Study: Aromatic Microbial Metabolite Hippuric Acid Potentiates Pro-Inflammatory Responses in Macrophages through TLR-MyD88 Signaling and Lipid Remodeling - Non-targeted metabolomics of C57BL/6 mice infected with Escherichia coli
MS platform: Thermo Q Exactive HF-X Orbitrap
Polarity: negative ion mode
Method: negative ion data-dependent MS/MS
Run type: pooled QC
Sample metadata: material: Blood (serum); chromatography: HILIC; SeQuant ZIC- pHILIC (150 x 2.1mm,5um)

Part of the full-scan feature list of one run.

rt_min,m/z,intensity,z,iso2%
2.65,501.2823,6.3e5,-,-
2.65,523.3606,5.0e5,-,-
2.65,237.1498,4.2e5,-,-
2.66,129.0557,4.8e6,-,-
2.66,172.0980,1.9e6,-,-
2.66,498.2902,9.6e5,1,-
2.66,75.0136,8.2e5,-,-
2.66,94.0379,6.9e5,-,-
2.66,281.2413,4.9e5,-,-
2.66,299.0266,4.6e5,-,-
2.68,196.0252,6.9e5,-,-
2.68,171.1027,6.7e5,-,-
2.68,392.2892,4.5e5,-,-
2.69,93.0189,4.3e5,-,-
2.69,169.0176,4.3e5,-,-
2.70,101.0608,5.3e6,-,-
2.70,130.9441,4.2e6,-,-
2.70,524.2790,2.7e6,-,-
2.70,223.0285,1.2e6,-,-
2.70,239.1403,8.6e5,-,-
2.70,478.2945,7.2e5,-,-
2.70,507.2523,6.3e5,-,-
2.70,484.2598,4.0e5,-,-
2.71,143.1077,5.2e6,-,-
2.71,115.0764,5.1e6,-,-
2.71,136.8916,2.4e6,-,-
2.71,118.9268,1.9e6,-,-
2.71,519.3293,1.1e6,-,-
2.71,100.9336,7.6e5,-,-
2.71,108.4233,6.4e5,-,-
2.71,540.3315,5.5e5,-,-
2.71,435.2441,5.4e5,-,-
2.71,313.0787,4.6e5,-,-
2.71,345.2074,4.4e5,-,-
2.73,604.3270,4.2e6,-,-
2.73,628.3270,3.7e6,1,-
2.73,115.9207,3.2e6,1,-
2.73,101.0244,2.6e6,-,-
2.73,476.2788,2.5e6,1,-
2.73,583.3461,2.0e6,-,-
